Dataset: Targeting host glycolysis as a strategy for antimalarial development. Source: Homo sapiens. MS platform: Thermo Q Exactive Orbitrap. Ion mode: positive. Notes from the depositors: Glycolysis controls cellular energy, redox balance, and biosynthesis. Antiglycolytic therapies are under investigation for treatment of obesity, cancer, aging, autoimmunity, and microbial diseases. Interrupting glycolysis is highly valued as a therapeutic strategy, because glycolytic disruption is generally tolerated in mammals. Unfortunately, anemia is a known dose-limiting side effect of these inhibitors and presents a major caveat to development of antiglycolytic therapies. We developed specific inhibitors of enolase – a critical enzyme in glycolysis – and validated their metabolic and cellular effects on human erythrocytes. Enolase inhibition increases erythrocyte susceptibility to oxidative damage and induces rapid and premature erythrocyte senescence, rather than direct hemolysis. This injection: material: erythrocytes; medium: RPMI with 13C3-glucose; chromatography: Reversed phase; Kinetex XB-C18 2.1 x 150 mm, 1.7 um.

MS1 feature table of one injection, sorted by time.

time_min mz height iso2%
0.33 103.059 4.1e4 -
0.34 128.115 5.4e4 -
0.34 206.089 5.3e4 -
0.34 152.074 5.0e4 -
0.35 149.017 4.1e4 -
0.35 67.055 4.0e4 -
0.36 131.123 5.6e4 -
0.36 373.098 4.0e4 -
0.37 158.087 5.7e4 -
0.37 189.066 4.6e4 -
0.37 371.315 4.1e4 -
0.38 118.065 4.2e4 -
0.40 129.054 6.0e4 -
0.40 175.075 4.3e4 -
0.41 181.951 5.2e4 -
0.41 183.077 5.1e4 -
0.41 185.129 3.9e4 -
0.42 103.051 4.3e4 -
0.43 108.914 5.4e4 -
0.43 117.074 3.7e4 -
0.44 140.045 4.6e4 -
0.44 162.055 4.3e4 -
0.44 133.105 4.0e4 -
0.45 131.123 5.6e4 -
0.45 151.087 4.4e4 -
0.45 169.061 3.9e4 -
0.46 206.089 6.9e4 -
0.46 149.017 5.8e4 -
0.46 218.984 4.9e4 -
0.50 129.055 8.8e4 -
0.50 193.930 5.4e4 -
0.51 229.216 4.7e4 -
0.51 355.070 4.6e4 -
0.51 120.024 4.5e4 -
0.52 150.055 5.5e4 -
0.52 97.077 4.5e4 -
0.52 187.133 4.1e4 -
0.52 150.091 3.8e4 -
0.53 105.070 4.3e4 -
0.54 154.061 5.8e4 -
0.54 170.958 4.8e4 -
0.54 286.958 4.1e4 -
0.57 74.063 7.5e4 -
0.57 131.123 6.2e4 -
0.57 247.227 5.3e4 -
0.57 241.216 4.9e4 -
0.57 141.055 4.9e4 -
0.60 108.518 5.1e4 -
0.61 172.097 4.7e4 -
0.62 120.045 5.0e4 -
0.62 144.138 5.0e4 -
0.62 126.078 4.6e4 -
0.63 71.086 5.4e4 -
0.63 178.058 5.1e4 -
0.65 144.081 5.8e4 -
0.65 129.070 5.6e4 -
0.65 135.928 5.3e4 -
0.65 103.051 5.2e4 -
0.65 187.133 5.1e4 -
0.65 142.098 5.0e4 -
0.65 155.933 4.7e4 -
0.66 236.209 5.7e4 -
0.66 168.066 5.4e4 -
0.66 327.008 5.2e4 -
0.66 209.922 4.8e4 -
0.67 171.102 7.8e4 -
0.68 97.077 4.9e4 -
0.70 156.991 1.2e5 -
0.70 165.983 5.1e4 -
0.71 129.054 7.0e4 -
0.71 140.045 5.0e4 -
0.71 284.961 4.6e4 -
0.71 133.086 4.2e4 -
0.71 170.081 4.1e4 -
0.74 153.938 6.6e4 -
0.74 100.014 5.1e4 -
0.74 355.070 5.0e4 -
0.74 186.906 4.4e4 -
0.75 146.982 5.3e4 -
0.75 142.050 3.9e4 -
0.77 112.018 1.5e5 -
0.77 227.983 8.3e4 -
0.77 195.994 6.7e4 -
0.78 245.079 5.1e4 -
0.79 168.066 4.9e4 -
0.82 120.024 6.5e4 -
0.82 519.139 4.7e4 -
0.83 129.055 7.1e4 -
0.84 210.933 1.2e5 -
0.84 89.941 9.1e4 -
0.84 155.975 6.7e4 -
0.84 155.118 4.8e4 -
0.84 178.058 4.8e4 -
0.84 129.952 4.6e4 -
0.84 174.977 4.5e4 -
0.84 87.064 4.5e4 -
0.85 303.884 9.9e4 -
0.85 204.967 9.8e4 -
0.85 258.887 9.0e4 -
0.85 142.967 8.3e4 -
0.85 192.959 6.6e4 -
0.85 108.518 6.5e4 -
0.85 135.928 6.3e4 -
0.85 175.148 5.5e4 -
0.85 131.123 5.3e4 -
0.85 158.003 5.1e4 -
0.85 158.087 4.6e4 -
0.85 131.071 4.3e4 -
0.86 101.509 5.3e4 -
0.90 79.027 8.4e4 -
0.90 223.944 7.9e4 -
0.90 202.988 6.7e4 -
0.90 193.930 6.3e4 -
0.91 156.966 2.5e5 -
0.91 153.956 2.3e5 -
0.91 172.977 2.0e5 -
0.91 122.060 2.0e5 -
0.91 201.008 1.8e5 -
0.91 116.967 1.4e5 -
0.91 117.960 1.3e5 -
0.91 163.965 1.3e5 -
0.91 140.996 1.3e5 -
0.91 181.951 1.2e5 -
0.91 145.955 1.1e5 -
0.91 117.935 1.1e5 -
0.91 90.948 1.1e5 -
0.91 159.962 9.3e4 -
0.91 112.967 9.1e4 -
0.91 215.912 8.2e4 -
0.91 118.943 7.2e4 -
0.91 179.972 6.2e4 -
0.91 122.020 6.1e4 -
0.91 293.855 6.0e4 -
0.91 72.938 5.8e4 -
0.92 182.985 2.6e5 -
0.92 186.981 2.3e5 -
0.92 126.956 1.4e5 -
0.92 195.949 1.3e5 -
0.92 111.969 9.9e4 -
0.92 161.012 7.0e4 -
0.92 111.985 6.7e4 -
0.92 217.003 6.3e4 -
0.93 139.982 2.5e5 -
0.93 118.968 1.1e5 -
0.93 341.409 1.0e5 -
0.93 133.975 1.0e5 -
0.93 98.014 6.7e4 -
0.93 74.063 6.6e4 -
0.94 141.983 1.4e5 -
0.94 181.988 9.7e4 -
0.95 252.884 1.4e5 -
0.96 250.961 2.7e5 -
0.96 182.033 2.7e5 -
0.96 207.986 2.6e5 -
0.96 244.958 2.6e5 -
0.96 221.942 2.6e5 -
0.96 203.007 2.4e5 -
0.96 223.939 2.3e5 -
0.96 184.970 2.3e5 -
0.96 246.955 2.2e5 -
0.96 264.910 2.1e5 -
0.96 94.975 2.1e5 -
0.96 137.012 1.8e5 -
0.96 108.558 1.8e5 -
0.96 149.030 1.8e5 -
0.96 97.512 1.7e5 -
0.96 79.520 1.5e5 -
0.96 162.974 1.4e5 -
0.96 161.030 1.4e5 -
0.96 198.209 1.4e5 -
0.96 249.926 1.4e5 -
0.96 101.978 1.4e5 -
0.96 184.031 1.3e5 -
0.96 101.532 1.3e5 -
0.96 153.017 1.3e5 -
0.96 109.020 1.3e5 -
0.96 116.002 1.3e5 -
0.96 239.897 9.8e4 -
0.96 103.051 9.7e4 -
0.96 202.980 9.4e4 -
0.96 184.961 8.7e4 -
0.97 68.983 2.7e5 -
0.97 192.062 2.7e5 -
0.97 93.603 2.5e5 -
0.97 256.984 2.3e5 -
0.97 91.028 2.2e5 -
0.97 120.981 2.1e5 -
0.97 71.532 1.8e5 -
0.97 210.952 1.8e5 -
0.97 186.061 1.8e5 -
0.97 170.066 1.5e5 -
0.97 160.046 1.5e5 -
0.97 165.051 1.4e5 -
0.97 89.546 1.4e5 -
0.97 221.931 1.3e5 -
0.97 172.046 1.3e5 -
0.97 102.116 1.3e5 -
0.97 177.025 1.2e5 -
0.97 92.026 1.0e5 -
0.97 92.542 9.9e4 -
0.97 183.062 9.7e4 -
0.97 139.018 9.3e4 -
0.98 84.038 2.4e5 -
0.98 98.551 2.3e5 -
0.98 239.967 2.3e5 -
0.98 257.977 1.9e5 -
0.98 95.546 1.4e5 -
0.98 171.044 8.1e4 -
1.00 216.951 2.7e5 -
1.00 112.087 2.3e5 -
1.00 74.034 1.4e5 -
1.00 234.961 1.2e5 -
1.01 114.893 2.7e5 -
1.01 77.009 2.7e5 -
1.01 80.949 2.7e5 -
1.01 217.047 2.5e5 -
1.01 158.165 2.5e5 -
1.01 151.009 2.3e5 -
1.01 174.025 1.8e5 -
1.01 286.958 1.3e5 -
1.01 245.234 1.2e5 -
1.01 185.129 1.1e5 -
1.02 185.115 2.1e5 -
1.02 213.146 1.9e5 -
1.02 173.078 1.9e5 -
1.02 123.595 1.8e5 -
1.02 201.072 1.7e5 -
1.02 223.054 1.6e5 -
1.02 204.220 1.5e5 -
1.02 250.868 1.5e5 -
1.02 215.126 1.5e5 -
1.02 216.923 1.4e5 -
1.02 250.950 1.2e5 -
1.02 291.976 1.2e5 -
1.02 159.149 1.1e5 -
1.02 229.155 9.4e4 -
1.02 229.141 8.0e4 -
1.03 334.912 2.3e5 -
1.03 402.900 2.0e5 -
1.03 386.925 1.9e5 -
1.03 266.842 1.8e5 -
1.03 220.931 1.8e5 -
1.03 470.887 1.5e5 -
1.03 374.877 1.4e5 -
1.03 454.912 1.3e5 -
1.03 538.875 1.0e5 -
1.03 452.833 9.8e4 -
1.03 213.110 9.7e4 -
1.03 180.904 9.5e4 -
1.03 384.845 9.3e4 -
1.03 234.894 9.1e4 -
1.04 442.865 1.8e5 -
1.04 152.947 1.8e5 -
1.04 476.907 1.8e5 -
1.04 780.805 1.3e5 -
1.04 238.903 1.2e5 -
1.04 544.894 1.0e5 -
1.05 111.040 1.8e5 -
1.05 106.027 1.5e5 -
1.05 510.852 1.1e5 -
1.06 644.830 2.6e5 -
1.06 220.935 2.5e5 -
1.06 306.890 2.5e5 -
1.06 628.856 2.0e5 -
1.06 864.766 1.1e5 -
1.06 764.830 9.1e4 -
1.07 592.817 2.8e5 -
1.07 560.868 2.7e5 -
1.07 660.804 2.5e5 -
1.07 322.863 2.3e5 -
1.07 728.792 2.3e5 -
1.07 336.844 2.2e5 -
1.07 712.817 2.1e5 -
1.07 744.766 2.0e5 -
1.07 472.816 2.0e5 -
1.07 796.779 1.8e5 -
1.07 676.779 1.8e5 -
1.07 458.839 1.8e5 -
1.07 540.804 1.8e5 -
1.07 812.752 1.7e5 -
1.07 183.074 1.1e5 -
1.07 594.814 1.1e5 -
1.07 880.740 1.1e5 -
1.07 662.802 1.1e5 -
1.07 526.827 1.1e5 -
1.07 634.877 1.1e5 -
1.07 828.727 1.0e5 -
1.07 390.851 8.7e4 -
1.07 209.115 8.5e4 -
1.07 373.881 6.8e4 -
1.08 566.888 1.9e5 -
1.08 608.791 1.8e5 -
1.08 177.088 1.1e5 -
1.09 870.786 2.8e5 -
1.09 169.095 2.3e5 -
1.09 724.779 2.0e5 -
1.09 171.053 1.6e5 -
1.09 129.052 1.5e5 -
1.09 656.792 1.5e5 -
1.09 313.036 1.4e5 -
1.09 255.063 1.4e5 -
1.09 325.177 1.3e5 -
1.09 135.003 1.3e5 -
1.09 351.099 1.3e5 -
1.09 229.120 1.1e5 -
1.09 245.115 1.1e5 -
1.09 548.946 1.1e5 -
1.09 137.069 1.1e5 -
1.09 688.741 1.0e5 -
1.11 329.010 2.6e5 -
1.11 344.984 2.6e5 -
1.11 96.043 2.6e5 -
1.11 176.936 2.5e5 -
1.11 882.668 2.5e5 -
1.11 746.694 2.5e5 -
1.11 223.025 2.3e5 -
1.11 732.764 2.2e5 -
1.11 126.921 2.1e5 -
1.11 774.745 1.7e5 -
1.11 706.758 1.7e5 -
1.11 690.784 1.6e5 -
1.11 138.032 1.5e5 -
1.11 824.714 1.5e5 -
1.11 816.724 1.3e5 -
1.11 166.951 1.3e5 -
1.11 312.910 1.1e5 -
1.11 262.896 9.7e4 -
1.11 195.110 8.4e4 -
1.12 868.692 2.7e5 -
1.12 200.041 1.9e5 -
1.12 528.756 1.9e5 -
1.12 668.823 1.8e5 -
1.12 185.042 1.7e5 -
1.12 294.843 1.7e5 -
1.12 179.090 1.6e5 -
1.12 188.052 1.6e5 -
1.12 303.044 1.3e5 -
1.12 165.089 1.1e5 -
1.12 194.033 1.0e5 -
1.13 178.059 2.1e5 -
1.13 249.052 1.9e5 -
1.13 187.073 1.7e5 -
1.13 167.079 1.7e5 -
1.13 238.078 1.4e5 -
1.13 181.095 1.2e5 -
1.13 319.113 1.0e5 -
1.14 152.022 2.4e5 -
1.14 103.000 1.6e5 -
1.14 429.240 1.6e5 -
1.16 79.476 2.8e5 -
1.16 139.112 2.8e5 -
1.16 100.511 2.8e5 -
1.16 127.123 2.1e5 -
1.16 94.066 9.2e4 -
1.18 141.066 2.3e5 -
1.18 192.056 2.2e5 -
1.18 184.986 1.3e5 -
1.19 128.071 2.8e5 -
1.19 136.022 2.6e5 -
1.20 161.092 2.5e5 -
1.20 238.048 1.9e5 -
1.21 279.048 1.6e5 -
1.22 65.002 1.5e5 -
1.24 146.509 2.3e5 -
1.25 454.273 2.6e5 -
1.25 399.661 2.3e5 -
1.26 297.963 2.0e5 -
1.27 245.136 2.0e5 -
1.27 541.338 2.0e5 -
1.27 277.105 1.9e5 -
1.28 153.495 2.6e5 -
1.28 299.978 2.5e5 -
1.28 192.962 2.3e5 -
1.28 388.015 2.2e5 -
1.28 340.872 2.0e5 -
1.29 178.971 2.0e5 -
1.29 320.598 2.0e5 -
1.29 317.114 1.5e5 -
1.30 417.217 2.2e5 -
1.30 239.553 1.5e5 -
1.31 166.489 2.6e5 -
1.31 240.180 2.2e5 -
1.31 327.994 2.2e5 -
1.31 248.932 2.0e5 -
1.34 129.490 2.4e5 -
1.34 160.031 1.9e5 -
1.34 207.969 1.9e5 -
1.34 261.979 1.7e5 -
1.35 241.991 2.4e5 -
1.35 277.949 2.2e5 -
1.35 148.956 1.8e5 -
1.35 240.540 1.4e5 -
1.36 258.955 2.4e5 -
1.36 182.945 2.1e5 -
1.36 323.945 1.8e5 -
1.36 300.947 1.7e5 -
1.36 182.977 1.6e5 -
1.37 181.970 1.9e5 -
1.37 292.017 1.3e5 -
1.38 308.973 2.0e5 -
